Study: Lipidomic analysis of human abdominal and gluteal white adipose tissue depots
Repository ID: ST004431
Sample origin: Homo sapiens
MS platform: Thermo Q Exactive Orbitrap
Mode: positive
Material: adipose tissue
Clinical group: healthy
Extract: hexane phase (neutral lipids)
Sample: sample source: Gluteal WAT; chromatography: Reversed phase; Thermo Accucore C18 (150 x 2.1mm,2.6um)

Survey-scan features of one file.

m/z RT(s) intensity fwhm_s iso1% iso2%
702.4899 809 3.1e5 11 - -
493.3517 809 2.0e5 294 - -
298.3476 809 1.2e5 321 - -
558.4029 809 8.7e4 43 - -
553.3921 809 8.5e4 24 - -
432.3331 809 8.3e4 165 - -
513.4204 809 7.9e4 43 - -
661.5207 811 1.5e6 11 42 -
313.2742 811 1.2e6 19 20 -
685.4991 811 1.1e6 13 39 -
660.5275 811 8.7e5 40 - -
656.5646 811 6.9e5 11 - -
703.5699 811 5.0e5 11 - -
595.5311 811 4.5e5 11 - -
677.4959 811 2.8e5 11 - -
529.4629 811 2.7e5 16 - -
341.3058 811 2.6e5 661 - -
753.4881 811 2.6e5 11 - -
675.4712 811 2.5e5 11 - -
803.6389 811 1.5e5 13 - -
836.7712 811 1.1e5 246 - -
873.7769 811 1.1e5 313 - -
725.6128 811 1.0e5 43 - -
356.2893 811 9.3e4 128 - -
916.7984 811 9.1e4 80 - -
266.1734 811 8.8e4 16 - -
537.3572 811 8.8e4 27 - -
429.2613 811 8.5e4 35 - -
289.2745 811 8.0e4 197 - -
797.7437 811 7.9e4 171 - -
469.3942 811 7.8e4 56 - -
475.3111 811 7.7e4 29 - -
717.5638 814 1.1e5 19 - -
879.7488 814 9.5e4 62 - -
268.1996 814 8.8e4 146 - -
253.1805 814 8.3e4 32 - -
642.5332 814 7.9e4 16 - -
551.5046 817 1.5e5 21 - -
352.2468 817 1.5e5 307 - -
549.9192 817 9.0e4 19 - -
285.3350 817 7.5e4 13 - -
586.5424 819 6.3e5 16 - -
607.4717 819 2.3e5 11 - -
635.5124 819 1.3e5 19 - -
996.3123 825 3.2e5 11 - -
998.3115 825 3.1e5 11 - -
508.5104 825 2.4e5 11 - -
936.8247 825 2.1e5 11 - -
811.6442 825 1.6e5 91 - -
785.6281 825 1.5e5 32 - -
818.7250 825 9.0e4 203 - -
518.4073 825 8.4e4 27 - -
708.6143 827 1.3e6 16 49 11
272.2590 827 8.1e5 462 - -
701.5135 827 7.8e5 19 45 -
806.6884 827 4.0e5 19 43 -
780.6725 827 3.9e5 19 52 -
694.5993 827 2.3e5 13 - -
459.3035 827 1.1e5 86 - -
674.4132 827 1.0e5 238 - -
779.6604 827 1.0e5 98 - -
573.4923 827 9.9e4 11 - -
878.7488 827 9.9e4 51 - -
682.3646 827 9.1e4 35 - -
301.2938 827 8.2e4 24 - -
371.3165 830 8.1e5 451 - -
313.1441 830 8.0e5 398 - -
675.4977 830 5.3e5 40 43 -
419.3166 830 5.2e5 270 26 -
626.5735 830 3.8e5 13 39 -
481.4744 830 3.7e5 13 - -
411.3996 830 3.6e5 11 - -
752.6411 830 2.8e5 396 59 -
642.5689 830 2.8e5 43 - -
428.4263 830 2.7e5 11 - -
631.5291 830 2.7e5 13 - -
343.2961 830 2.5e5 859 - -
726.6257 830 2.4e5 67 43 -
630.6203 830 2.2e5 16 48 -
655.3369 830 1.6e5 208 - -
476.3306 830 1.3e5 256 - -
370.1294 830 1.2e5 358 - -
388.3432 830 1.1e5 259 - -
375.3224 830 9.7e4 19 - -
425.3657 830 9.6e4 37 - -
259.1911 830 8.8e4 43 - -
670.5632 830 7.7e4 27 - -
461.3650 830 6.9e4 19 - -
646.6153 832 7.5e5 11 44 -
668.5991 832 3.8e5 11 - -
832.7050 832 3.0e5 19 60 -
358.8548 832 9.8e4 72 - -
299.2223 832 8.1e4 27 - -
792.6734 835 1.3e6 24 53 23
734.6303 835 5.1e5 27 55 -
837.6595 835 2.1e5 46 44 -
797.6287 838 1.1e6 21 54 16
600.5715 838 9.0e5 11 41 18
727.5294 838 5.5e5 21 - -
820.7037 838 1.5e5 24 65 -
